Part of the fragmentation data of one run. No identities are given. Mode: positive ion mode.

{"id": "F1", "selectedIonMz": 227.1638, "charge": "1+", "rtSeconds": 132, "mz": [109.1013,123.0804,151.1115,209.1532,125.0961,121.0284,127.1117,133.1010,191.1426,107.0857,121.1012,173.1322,209.1176,149.1322], "intensity": [100,91,90,59,42,39,39,37,30,28,28,26,24,24]}

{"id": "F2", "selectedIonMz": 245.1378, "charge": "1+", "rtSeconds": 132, "mz": [125.0961,189.1119,245.1376,227.1272,171.1014,107.0857,135.0804,121.1013,227.0587,153.0906,163.1113,199.0437,143.1068,139.1120], "intensity": [100,64,43,28,20,18,12,11,10,8,7,6,6,5]}

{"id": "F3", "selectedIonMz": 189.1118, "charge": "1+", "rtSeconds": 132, "mz": [125.0961,189.1117,107.0857,165.9816,171.1014,135.0804,137.9868,153.0908,114.9710,161.0960], "intensity": [100,34,19,12,11,8,7,4,4,3]}

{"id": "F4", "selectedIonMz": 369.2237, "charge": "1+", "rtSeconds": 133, "mz": [369.2245,351.2137,351.1758], "intensity": [100,12,6]}

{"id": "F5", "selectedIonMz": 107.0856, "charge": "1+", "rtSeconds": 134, "mz": [107.0858,105.0702,105.0451], "intensity": [100,38,4]}

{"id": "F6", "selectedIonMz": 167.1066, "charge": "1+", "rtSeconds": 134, "mz": [105.0337,121.1012,167.1063,107.0857,149.0959,131.0855,109.0650,125.0962,123.0806,149.0228,143.9744,105.0701,102.9706,139.1115], "intensity": [100,99,71,62,59,24,19,17,15,14,12,12,11,11]}

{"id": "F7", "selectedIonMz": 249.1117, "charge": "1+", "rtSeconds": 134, "mz": [249.1111,213.1114,175.0964,121.1012,159.0802,167.1063,187.0751,157.0859,111.0806,161.0959,149.0958,131.0857,189.0910,204.0783], "intensity": [100,25,24,22,18,18,17,16,15,15,14,13,10,9]}

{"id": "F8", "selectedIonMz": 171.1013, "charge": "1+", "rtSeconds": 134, "mz": [125.0961,107.0857,135.0803,111.0804,153.0910,101.0965,171.1001,111.0440,117.0699], "intensity": [100,62,9,7,6,6,4,4,3]}

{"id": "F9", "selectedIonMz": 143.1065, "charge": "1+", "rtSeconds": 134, "mz": [125.0961,107.0857,143.1064,101.0965,120.0237], "intensity": [100,42,14,7,5]}

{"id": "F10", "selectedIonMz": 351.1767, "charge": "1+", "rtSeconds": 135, "mz": [351.1771,241.0544,333.1660,293.1359,223.0445,323.1332,333.1322,289.1415,344.1964,107.0856,203.1069,330.1288,223.0923], "intensity": [100,13,5,3,2,1,1,1,1,1,1,1,1]}

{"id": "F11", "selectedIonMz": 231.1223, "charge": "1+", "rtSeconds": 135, "mz": [121.1012,175.0962,149.0960,167.1066,111.0807,157.0857,213.1118,231.1192,107.0857,139.1116,131.0854,125.0961,149.0117,185.1166], "intensity": [100,62,51,49,48,41,38,31,30,28,24,21,18,15]}

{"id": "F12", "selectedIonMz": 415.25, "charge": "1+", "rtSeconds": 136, "mz": [133.0858,245.0692,263.0793,177.1120,291.0327,273.0240,227.0591], "intensity": [100,22,14,11,4,4,3]}

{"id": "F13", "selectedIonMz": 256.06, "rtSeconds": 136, "mz": [215.0362,233.0466,151.0201,231.0308,197.0259], "intensity": [100,26,11,4,3]}

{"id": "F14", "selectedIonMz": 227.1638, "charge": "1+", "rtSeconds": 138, "mz": [109.1014,151.1116,123.0805,209.1534,125.0961,127.1117,133.1012,121.1013,191.1428,149.1324,173.1322,107.0858,119.0856,127.0754], "intensity": [100,74,58,46,43,33,28,25,24,23,21,19,13,13]}

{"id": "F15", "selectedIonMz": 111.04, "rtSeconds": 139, "mz": [111.0806,111.0443,110.7240], "intensity": [100,42,4]}

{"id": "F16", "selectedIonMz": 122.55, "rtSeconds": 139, "mz": [116.9663,117.9661,105.0336,100.0248,108.0574], "intensity": [100,53,24,5,3]}

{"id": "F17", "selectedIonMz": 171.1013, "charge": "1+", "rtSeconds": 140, "mz": [125.0961,107.0857,111.0806,135.0802,101.0962,171.1000,153.0907,117.0700], "intensity": [100,70,9,9,6,4,3,3]}

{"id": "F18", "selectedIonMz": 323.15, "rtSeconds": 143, "mz": [323.1463,305.1353,164.0703,182.0812,149.0959,123.0419,305.1678], "intensity": [100,24,3,2,2,1,1]}

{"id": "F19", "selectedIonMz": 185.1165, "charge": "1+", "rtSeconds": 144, "mz": [139.1116,185.1158,121.1013,149.0959,125.0961,107.0858,167.1064,131.0856,153.0554,111.0809,105.0701,167.1427,123.1168,125.0597], "intensity": [100,78,55,36,34,33,22,14,10,7,7,6,6,6]}

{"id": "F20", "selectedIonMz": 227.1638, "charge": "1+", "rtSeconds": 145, "mz": [109.1014,151.1116,123.0805,209.1534,125.0961,127.1117,191.1428,121.1012,149.1324,133.1011,107.0858,173.1323,169.1221,135.0803], "intensity": [100,64,44,41,35,31,23,20,20,20,17,16,13,10]}

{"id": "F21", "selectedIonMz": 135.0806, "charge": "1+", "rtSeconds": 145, "mz": [107.0857,135.0803,117.0701,105.0702,107.0494,119.0857,109.1012,109.0649,115.0543], "intensity": [100,96,14,12,12,6,5,5,4]}

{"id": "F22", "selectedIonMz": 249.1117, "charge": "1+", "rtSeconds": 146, "mz": [249.1116,159.0803,187.0751,189.0907,204.0779,231.1011,131.0855,161.0958,129.0697,171.0804,157.0646,199.0751,221.1167,216.0775], "intensity": [100,25,22,13,12,11,10,8,7,6,5,4,4,4]}

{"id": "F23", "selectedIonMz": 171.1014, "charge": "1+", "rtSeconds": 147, "mz": [125.0961,107.0857,135.0804,111.0805,101.0964,153.0910,105.0702,101.0597], "intensity": [100,68,10,8,7,5,3,3]}

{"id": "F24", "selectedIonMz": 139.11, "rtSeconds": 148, "mz": [139.1116,115.9701,121.1012,121.0285,116.9661], "intensity": [100,67,40,13,5]}

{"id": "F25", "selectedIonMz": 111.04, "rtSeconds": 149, "mz": [111.0806,111.0442,111.1083], "intensity": [100,46,4]}

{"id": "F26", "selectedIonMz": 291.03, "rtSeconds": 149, "mz": [247.0075,291.0338,273.0230,220.9921,105.0337,268.0528,261.0230,250.0424,116.9661,210.1562,128.1152,228.1672,202.9815,109.1015], "intensity": [100,52,51,36,27,12,10,6,6,6,4,4,4,4]}

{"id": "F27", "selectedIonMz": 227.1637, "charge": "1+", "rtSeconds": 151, "mz": [109.1014,151.1115,123.0805,209.1533,127.1117,125.0961,191.1427,149.1323,133.1011,173.1323,169.1222,107.0858,121.1013,127.0754], "intensity": [100,60,34,31,29,21,18,16,15,13,11,11,10,9]}

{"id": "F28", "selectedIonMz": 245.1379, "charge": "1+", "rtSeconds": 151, "mz": [125.0961,189.1118,245.1378,227.1274,171.1013,107.0858,135.0803,153.0909,227.0583,121.1012,143.1066,199.0444,109.1013,139.1115], "intensity": [100,66,40,28,23,19,9,8,7,6,6,5,5,4]}

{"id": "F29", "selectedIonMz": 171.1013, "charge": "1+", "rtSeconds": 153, "mz": [125.0961,107.0858,135.0805,111.0806,101.0965,105.0701], "intensity": [100,62,10,8,6,4]}

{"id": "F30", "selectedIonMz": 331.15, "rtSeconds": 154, "mz": [151.0752,137.0596,227.1062,255.1012,163.0750,189.0907,285.1110,253.1218,287.1272,195.0803,149.0596,253.0855,223.0748,157.0647], "intensity": [100,61,56,46,35,34,30,26,21,18,18,17,14,13]}

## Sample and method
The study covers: Homo sapiens, Felis catus
MS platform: qExactive
Method: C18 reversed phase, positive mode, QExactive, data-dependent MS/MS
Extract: 70% methanol swab extract
Project: Fermentation Festival Samples GNPS
